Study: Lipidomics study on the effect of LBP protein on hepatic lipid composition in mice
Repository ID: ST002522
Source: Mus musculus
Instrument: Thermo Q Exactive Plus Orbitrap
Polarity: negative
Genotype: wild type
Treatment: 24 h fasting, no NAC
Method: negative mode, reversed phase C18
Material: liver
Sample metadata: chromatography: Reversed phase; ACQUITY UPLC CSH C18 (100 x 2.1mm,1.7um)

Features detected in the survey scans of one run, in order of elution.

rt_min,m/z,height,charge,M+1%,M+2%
9.16,1472.0693,5.1e5,1,91,54
9.16,728.5247,5.0e5,-,-,-
9.18,814.4324,5.6e5,-,-,-
9.18,901.4418,3.2e5,-,-,-
9.18,792.5736,3.1e5,-,-,-
9.18,747.5596,1.3e5,-,-,-
9.20,600.5222,6.4e5,1,34,-
9.20,565.5104,6.2e5,-,-,-
9.20,592.5301,5.3e5,-,-,-
9.20,1426.8435,5.0e5,-,-,-
9.20,1493.0435,3.7e5,-,-,-
9.20,643.5257,3.5e5,-,-,-
9.20,1510.0860,3.4e5,-,-,-
9.20,761.5143,2.3e5,-,-,-
9.20,1428.8482,2.0e5,-,-,-
9.23,574.5329,6.0e5,-,-,-
9.23,787.5333,5.5e5,-,-,-
9.23,301.2211,4.9e5,-,-,-
9.23,844.5104,3.2e5,-,-,-
9.23,297.2434,1.8e5,-,-,-
9.23,390.8702,1.6e5,-,-,-
9.23,877.5792,1.3e5,-,-,-
9.25,558.4662,5.1e5,1,43,-
9.25,636.4823,3.6e5,-,-,-
9.25,1507.0586,3.5e5,1,43,-
9.25,585.4856,3.0e5,-,-,-
9.25,1518.0551,2.5e5,-,-,-
9.25,1536.1007,2.2e5,-,-,-
9.25,522.4893,1.7e5,-,-,-
9.25,283.1914,1.2e5,-,-,-
9.25,1512.0964,1.1e5,-,-,-
9.27,1456.0381,9.6e5,1,100,40
9.27,866.5921,9.5e5,1,57,18
9.27,741.4493,3.3e5,-,-,-
9.27,880.5688,2.9e5,-,-,-
9.27,729.5273,2.4e5,-,-,-
9.29,884.5666,6.8e5,-,-,-
9.29,840.4511,3.7e5,-,-,-
9.29,295.2276,1.5e5,-,-,-
9.29,282.2517,9.1e4,-,-,-
9.31,761.5359,9.6e5,-,-,-
9.31,876.4992,1.0e5,-,-,-
9.31,242.1761,7.9e4,-,-,-
9.34,799.5495,5.4e5,1,71,-
9.34,1478.8738,3.3e5,1,77,-
9.34,875.5669,2.8e5,-,-,-
9.34,723.5173,2.5e5,-,-,-
9.34,881.5709,2.2e5,-,-,-
9.34,894.5499,2.0e5,1,65,-
9.36,598.5060,9.8e5,1,42,-
9.36,832.5117,9.5e5,1,49,-
9.36,588.4777,4.6e5,-,-,-
9.36,786.5669,2.5e5,1,54,-
9.36,1452.8585,1.9e5,1,74,-
9.36,208.0646,1.5e5,-,-,-
9.36,1530.0545,1.4e5,1,98,-
9.36,201.0762,6.6e4,-,-,-
9.38,837.5453,4.3e5,-,-,-
9.38,703.4978,3.6e5,-,-,-
9.38,813.5458,3.4e5,-,-,-
9.38,864.4480,1.9e5,-,-,-
9.38,857.5199,1.4e5,1,61,-
9.38,747.5668,1.3e5,-,-,-
9.38,243.1599,8.1e4,-,-,-
9.40,798.5455,3.0e5,-,-,-
9.40,1536.1044,2.6e5,1,94,-
9.40,204.1441,2.6e5,-,-,-
9.40,906.5850,1.9e5,1,62,-
9.40,362.8753,1.9e5,-,-,-
9.40,756.5558,1.7e5,-,-,-
9.40,834.5745,1.2e5,-,-,-
9.40,204.1499,1.2e5,-,-,-
9.40,328.2367,6.7e4,-,-,-
9.43,864.6134,3.1e5,-,-,-
9.43,661.4815,7.6e4,-,-,-
9.45,1598.1159,4.6e5,1,102,-
9.45,1650.1699,3.6e5,1,110,-
9.45,1574.1203,3.2e5,1,114,57
9.45,1688.1843,3.1e5,-,-,-
9.45,216.9967,1.6e5,-,-,-
9.45,709.5525,1.6e5,-,-,-
9.45,702.5438,1.3e5,-,-,-
9.45,213.6485,1.1e5,-,-,-
9.47,219.6549,9.2e5,2,15,-
9.47,219.9057,5.1e5,-,-,-
9.47,868.5630,4.5e5,1,61,-
9.47,301.2179,2.9e5,-,-,-
9.47,1781.1759,1.7e5,-,-,-
9.47,810.5739,1.0e5,-,-,-
9.49,301.2254,3.6e5,-,-,-
9.49,1636.1521,1.9e5,1,103,-
9.49,1008.5528,1.8e5,-,-,-
9.49,871.5543,1.6e5,-,-,-
9.52,790.5016,7.5e5,1,55,-
9.52,703.5000,4.0e5,-,-,-
9.52,608.5264,3.5e5,-,-,-
9.52,702.5078,3.3e5,-,-,-
9.52,822.4408,2.5e5,-,-,-
9.52,283.2642,8.7e4,-,-,-
9.54,788.5816,8.6e5,1,46,-
9.54,687.4979,5.1e5,1,31,-
9.54,1586.1189,3.1e5,1,141,-
9.54,737.5138,3.0e5,-,-,-
9.54,230.6457,2.8e5,-,-,-
9.54,225.1129,1.0e5,-,-,-
9.56,820.5113,4.9e5,1,47,-
9.56,760.5292,4.2e5,1,58,-
9.56,709.5059,4.2e5,-,-,-
9.56,265.1478,3.8e5,-,-,-
9.56,816.5168,3.3e5,-,-,-
9.56,614.5380,2.2e5,-,-,-
9.56,824.5463,2.1e5,-,-,-
9.56,844.6038,2.0e5,-,-,-
9.56,294.1790,1.3e5,-,-,-
9.56,949.5963,1.2e5,-,-,-
9.56,261.1342,1.0e5,-,-,-
9.56,221.1544,8.5e4,-,-,-
9.58,1582.1230,2.0e5,-,-,-
9.61,1612.1513,5.0e5,1,91,-
9.61,814.5976,3.8e5,1,61,-
9.61,1482.0900,2.8e5,1,84,-
9.61,439.3795,1.8e5,-,-,-
9.63,715.5744,2.9e5,-,-,-
9.63,1524.0973,1.5e5,1,75,-
9.63,1508.1032,1.0e5,-,-,-
9.65,863.5664,9.1e5,1,58,-
9.65,769.5478,4.4e5,1,37,-
9.65,703.5516,3.2e5,-,-,-
9.65,299.2591,1.6e5,-,-,-
9.65,229.1443,1.3e5,-,-,-
9.67,795.5520,2.2e5,1,76,-
9.70,842.5933,8.9e5,1,47,-
9.70,249.9777,1.9e5,-,-,-
9.70,1638.1699,1.8e5,-,-,-
9.70,235.9256,1.6e5,-,-,-
9.72,725.5307,7.7e5,-,-,-
9.72,201.4007,7.6e5,-,-,-
9.72,821.5691,2.6e5,-,-,-
9.72,206.9723,1.6e5,-,-,-
9.74,760.5290,1.0e6,1,49,-
9.74,751.5477,8.8e5,-,-,-
9.74,913.5804,8.5e5,1,51,-
9.74,713.5123,5.3e5,-,-,-
9.74,301.2185,4.1e5,-,-,-
9.79,855.6915,8.6e5,-,-,-
9.79,213.9053,6.5e5,-,-,-
9.79,795.5732,5.1e5,-,-,-
9.79,801.6123,3.0e5,-,-,-
9.81,301.2253,8.0e5,-,-,-
9.81,890.4665,2.5e5,-,-,-
9.83,790.1335,7.8e5,3,229,-
9.83,839.5631,3.7e5,-,-,-
9.85,827.6296,4.4e5,-,-,-
9.87,224.6458,2.6e5,-,-,-
9.89,696.4874,4.8e5,1,68,-
9.89,723.5171,2.2e5,-,-,-
9.92,924.5948,7.0e5,1,79,-
9.92,838.5603,5.2e5,-,-,-
9.92,852.5735,2.6e5,-,-,-
9.92,786.5298,2.2e5,-,-,-
9.92,829.5784,1.9e5,-,-,-
9.92,255.2329,1.7e5,-,-,-
9.94,862.5985,5.3e5,-,-,-
9.96,1640.1837,6.1e5,1,105,72
9.96,904.5955,4.7e5,-,-,-
9.96,1590.1667,3.6e5,1,111,-
9.96,838.5977,2.0e5,-,-,-
9.96,283.1918,9.5e4,-,-,-
9.98,207.9050,8.8e5,-,-,-
9.98,820.5610,5.0e5,1,48,61
9.98,847.5799,2.9e5,-,-,-
9.98,960.5496,2.2e5,-,-,-
9.98,914.5517,1.4e5,-,-,-
10.00,858.6174,6.0e5,-,-,-
10.00,1684.1697,3.5e5,1,77,-
10.00,206.9722,1.3e5,-,-,-
10.03,831.4493,1.8e5,-,-,-
10.03,201.1127,1.3e5,-,-,-
10.03,261.1344,9.3e4,-,-,-
10.05,774.5465,6.9e5,-,-,-
10.05,754.5394,6.1e5,-,-,-
10.05,1502.1149,5.4e5,1,89,-
10.05,801.5682,5.3e5,-,-,-
10.07,789.5507,3.3e5,-,-,-
10.09,1484.0717,6.8e5,-,-,-
10.09,777.6138,6.0e5,-,-,-
10.09,853.6453,4.6e5,-,-,-
10.14,1556.0637,4.9e5,1,80,-
10.16,303.2328,4.3e5,-,-,-
10.16,383.5220,2.7e5,-,-,-
10.18,383.7726,3.9e5,-,-,-
10.20,762.5685,8.0e5,-,-,-
10.20,1558.0817,4.7e5,-,-,-
10.20,840.6132,4.3e5,-,-,-
10.22,715.4223,9.4e5,-,-,-
10.22,780.5559,8.4e5,-,-,-
10.22,208.0644,7.7e5,-,-,-
10.22,707.5168,7.4e5,-,-,-
10.22,771.5764,7.1e5,-,-,-
10.22,788.5473,6.6e5,1,59,-
10.22,281.2486,2.5e5,-,-,-
10.27,1578.1466,6.0e5,1,88,-
10.27,879.5969,3.1e5,-,-,-
10.29,924.5976,7.8e5,1,72,-
10.29,601.5155,5.2e5,-,-,-
10.31,1555.1516,6.4e5,-,-,-
10.31,838.5968,6.1e5,1,65,-
10.31,788.5812,1.7e5,-,-,-
10.31,1533.0708,1.1e5,-,-,-
10.34,1518.0890,7.3e5,1,76,43
10.34,743.6060,5.5e5,-,-,-
10.34,742.1720,5.0e5,-,-,-
10.34,301.2252,4.5e5,-,-,-
10.34,900.5949,4.1e5,1,69,-
10.34,800.5573,3.7e5,1,53,-
10.34,1508.0673,3.6e5,1,61,-
10.34,1528.1299,2.4e5,1,82,-
10.34,1261.8151,2.1e5,-,-,-
10.34,1277.8083,1.6e5,-,-,-
10.34,826.5006,1.6e5,-,-,-
10.36,1494.0906,5.9e5,1,106,-
10.36,742.9073,4.0e5,-,-,-
10.36,1548.1010,2.1e5,1,129,-
10.36,929.4736,1.9e5,-,-,-
10.36,207.0657,1.2e5,-,-,-
10.38,842.4640,6.4e5,1,61,20
10.38,841.6462,5.1e5,1,54,-
10.38,818.5301,2.3e5,-,-,-
10.38,741.5265,1.8e5,-,-,-
10.38,1183.7182,1.4e5,-,-,-
10.40,888.6269,5.2e5,-,-,-
10.40,724.5278,2.9e5,1,58,-
10.40,1233.7346,1.5e5,-,-,-
10.42,912.5973,5.6e5,1,64,-
10.42,756.5550,4.2e5,1,47,-
10.42,660.5581,1.7e5,-,-,-
10.42,908.5998,1.3e5,-,-,-
10.45,675.4765,5.6e5,1,46,-
10.45,618.5238,3.2e5,1,48,27
10.45,878.5163,2.4e5,1,59,-
10.45,739.4250,2.3e5,-,-,-
10.45,645.5451,1.9e5,-,-,-
10.45,704.5206,1.9e5,-,-,-
10.45,715.4242,1.5e5,-,-,-
10.45,679.4955,1.3e5,-,-,-
10.45,922.5818,1.3e5,1,75,-
10.45,827.5164,9.5e4,-,-,-
10.45,692.6211,6.1e4,-,-,-
10.47,731.5267,8.2e5,1,39,-
10.47,705.5132,7.9e5,1,36,12
10.47,208.0645,6.3e5,-,-,-
10.47,728.5139,4.3e5,-,-,-
10.47,610.5426,4.2e5,1,37,-
10.47,740.5231,2.9e5,-,-,-
10.47,667.4983,1.9e5,-,-,-
10.47,722.5143,1.7e5,-,-,-
10.47,865.5792,1.6e5,1,58,-
10.47,902.5147,1.5e5,1,51,-
10.47,572.4825,1.4e5,-,-,-
10.47,685.5050,1.4e5,-,-,-
10.47,894.5496,1.0e5,-,-,-
10.47,280.2363,9.8e4,-,-,-
10.47,746.5124,9.5e4,-,-,-
10.47,857.5190,9.4e4,-,-,-
10.47,678.4995,9.3e4,-,-,-
10.47,814.5588,5.7e4,-,-,-
10.49,265.1478,9.1e5,1,17,-
10.49,613.5167,6.3e5,1,43,-
10.49,818.5725,5.6e5,-,-,-
10.49,851.5635,5.0e5,1,55,21
10.49,827.5640,4.7e5,-,-,-
10.49,828.5730,4.3e5,1,37,-
10.49,765.5269,2.6e5,-,-,-
10.49,715.5120,2.6e5,-,-,-
10.49,664.5140,2.6e5,1,35,-
10.49,796.5853,2.2e5,-,-,-
10.49,839.5618,1.3e5,-,-,-
10.49,344.1354,6.3e4,-,-,-
10.49,215.0919,6.1e4,-,-,-
10.52,701.4922,9.2e5,1,61,42
10.52,848.5425,6.5e5,1,43,-
10.52,754.5314,3.8e5,-,-,-
10.52,866.6285,3.2e5,1,43,-
10.52,711.5224,2.7e5,1,44,-
10.52,844.5489,1.9e5,-,-,-
10.52,858.5258,1.3e5,-,-,-
10.52,872.5610,1.1e5,-,-,-
10.52,789.5257,1.0e5,-,-,-
10.52,1524.1019,9.0e4,-,-,-
10.54,765.4411,3.5e5,-,-,-
10.54,574.4988,2.7e5,-,-,-
10.54,814.5971,1.3e5,-,-,-
10.54,870.5496,1.2e5,-,-,-
10.54,730.5763,9.1e4,-,-,-
10.54,599.5019,7.0e4,-,-,-
10.54,652.5139,5.9e4,-,-,-
10.56,810.5988,3.7e5,1,64,-
10.56,928.5315,2.0e5,1,49,-
10.56,892.4821,1.6e5,-,-,-
10.56,272.2312,7.2e4,-,-,-
10.56,807.5012,7.1e4,-,-,-
10.56,846.5611,6.7e4,-,-,-
10.58,626.5370,3.2e5,1,33,-
10.58,674.5135,3.0e5,1,34,-
10.58,301.1657,1.4e5,-,-,-
10.58,693.5132,1.2e5,1,48,-
10.58,1560.0970,1.2e5,1,122,-
10.58,616.5088,1.0e5,-,-,-
10.58,211.1522,8.5e4,-,-,-
10.58,643.5278,8.4e4,-,-,-
10.58,932.6408,8.3e4,-,-,-
10.58,257.1757,5.9e4,-,-,-
10.61,950.6115,2.6e5,1,62,-
10.61,1538.1137,2.1e5,-,-,-
10.61,904.5297,2.0e5,-,-,-
10.61,888.6264,1.9e5,1,62,-
10.61,746.5486,1.7e5,-,-,-
10.61,868.4815,1.2e5,-,-,-
10.61,738.5441,7.7e4,-,-,-
10.61,785.5927,7.3e4,-,-,-
10.61,1133.7050,6.6e4,-,-,-
10.63,892.6446,1.5e5,-,-,-
10.63,216.0065,9.0e4,-,-,-
10.63,363.8760,7.7e4,-,-,-
10.63,826.5137,7.2e4,-,-,-
10.65,303.2328,5.3e5,1,18,-
10.65,926.6134,4.9e5,1,65,-
10.65,622.5424,3.2e5,1,55,-
10.65,1520.1042,1.6e5,1,108,-
10.65,612.5137,8.0e4,-,-,-
10.68,1502.0937,3.3e5,1,87,-
10.68,850.4696,2.9e5,1,66,-
10.68,786.6091,2.4e5,1,57,-
10.68,886.5147,2.0e5,1,46,-
10.68,1518.0889,1.4e5,-,-,-
10.68,808.5067,1.0e5,-,-,-
10.68,1528.1166,8.7e4,1,95,-
10.68,1551.1193,6.5e4,-,-,-
10.70,848.5430,9.2e5,1,51,-
10.70,908.6376,2.6e5,-,-,-
10.70,1532.1050,2.5e5,1,101,-
10.70,844.5493,2.3e5,1,60,-
10.70,740.6058,2.1e5,1,49,-
10.70,916.5324,1.7e5,-,-,-
10.70,937.4792,1.4e5,1,59,-
10.70,842.6276,9.1e4,1,37,-
10.72,816.6129,8.0e5,1,52,-
10.72,1159.7202,7.7e5,1,73,-
10.72,757.5595,7.2e5,1,28,-
10.72,676.5459,4.3e5,1,48,43
10.72,800.5509,2.9e5,-,-,-
10.72,704.5675,1.9e5,-,-,-
10.72,1210.7389,1.8e5,-,-,-
10.72,1181.7020,7.6e4,-,-,-
10.72,473.2825,6.3e4,-,-,-
10.74,725.5581,1.9e5,-,-,-
10.74,390.8704,1.7e5,-,-,-
10.74,764.5610,1.7e5,-,-,-
10.74,629.4814,8.6e4,-,-,-
10.74,1162.7303,5.9e4,-,-,-
10.77,942.5664,1.1e5,-,-,-
10.79,874.5802,8.5e5,1,48,16
10.79,897.6327,4.8e5,1,46,-
10.79,988.6957,3.9e5,1,60,-
10.79,773.6109,3.2e5,-,-,-
10.79,703.5077,2.1e5,-,-,-
10.79,201.6480,1.9e5,-,-,-
10.79,713.5364,1.2e5,-,-,-
10.79,201.8989,9.0e4,-,-,-
10.79,894.6238,8.9e4,-,-,-
10.79,201.6539,8.3e4,-,-,-
10.79,822.6470,7.3e4,-,-,-
10.79,767.4583,6.3e4,-,-,-
10.81,962.6804,9.4e5,1,52,18
10.81,705.5127,8.6e5,1,38,13
10.81,702.5442,4.8e5,1,43,-
10.81,704.5146,3.0e5,-,-,-
10.81,657.5102,2.3e5,1,42,-
10.81,769.6214,1.5e5,-,-,-
10.81,207.4112,9.9e4,-,-,-
10.81,715.4253,7.7e4,-,-,-
10.81,207.6622,5.8e4,-,-,-
10.83,871.6174,9.4e5,1,47,-
10.83,655.4975,4.1e5,1,37,-
10.83,200.9072,2.4e5,-,-,-
10.83,793.6000,1.5e5,-,-,-
10.83,939.6077,1.2e5,-,-,-
10.83,201.1581,1.1e5,-,-,-
10.83,972.1829,1.1e5,-,-,-
10.83,651.4770,9.2e4,-,-,-
10.83,796.6332,9.0e4,-,-,-
10.83,1594.2031,6.6e4,-,-,-
10.83,239.1287,6.3e4,-,-,-
10.86,743.6032,3.5e5,1,44,-
10.86,677.4923,3.4e5,1,37,32
10.86,870.6235,2.8e5,-,-,-
10.86,687.5209,2.3e5,-,-,-
10.86,1591.2377,1.9e5,1,130,50
10.86,1500.9173,1.8e5,1,83,-
10.86,968.5836,1.7e5,1,90,-
